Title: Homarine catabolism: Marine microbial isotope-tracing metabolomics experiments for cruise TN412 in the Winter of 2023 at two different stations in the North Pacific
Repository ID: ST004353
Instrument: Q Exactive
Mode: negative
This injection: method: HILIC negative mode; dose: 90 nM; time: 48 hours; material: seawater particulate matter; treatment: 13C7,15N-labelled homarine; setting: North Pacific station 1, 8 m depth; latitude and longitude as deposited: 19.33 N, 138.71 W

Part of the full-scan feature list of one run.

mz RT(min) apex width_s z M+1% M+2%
201.078 9.38 2.8e4 8 - - -
134.071 9.39 6.2e4 12 - - -
74.024 9.39 4.7e4 20 - - -
121.040 9.39 4.7e4 13 - - -
339.905 9.39 3.9e4 9 - - -
97.040 9.39 3.8e4 18 - - -
100.056 9.41 2.7e4 7 - - -
123.904 9.41 2.7e4 5 - - -
113.023 9.41 2.3e4 7 - - -
184.007 9.42 4.1e4 7 - - -
94.992 9.42 4.0e4 35 - - -
75.993 9.44 4.1e4 35 - - -
151.025 9.45 2.0e5 7 - - -
165.894 9.45 1.1e5 6 - - -
163.896 9.45 6.0e4 5 - - -
76.990 9.45 5.5e4 45 - - -
103.998 9.47 8.3e4 16 - - -
267.963 9.47 3.9e4 6 - - -
118.910 9.49 5.6e4 7 - - -
169.849 9.49 3.9e4 8 - - -
148.112 9.49 3.8e4 50 - - -
269.961 9.49 3.5e4 7 - - -
82.040 9.50 2.6e5 10 - - -
214.080 9.50 1.6e5 14 - - -
138.066 9.50 1.0e5 17 - - -
98.024 9.50 9.8e4 29 - - -
99.019 9.50 6.4e4 8 - - -
120.908 9.52 5.4e4 8 - - -
228.070 9.52 3.4e4 8 - - -
61.036 9.55 8.8e4 21 - - -
286.731 9.55 5.7e4 10 - - -
263.925 9.56 1.5e5 11 - - -
284.733 9.56 5.7e4 10 - - -
301.683 9.56 4.5e4 7 - - -
61.037 9.56 4.5e4 8 - - -
96.959 9.56 4.1e4 9 - - -
214.080 9.58 1.8e5 47 - - -
61.017 9.58 1.3e5 11 - - -
268.732 9.58 8.3e4 21 - - -
212.132 9.58 4.8e4 6 - - -
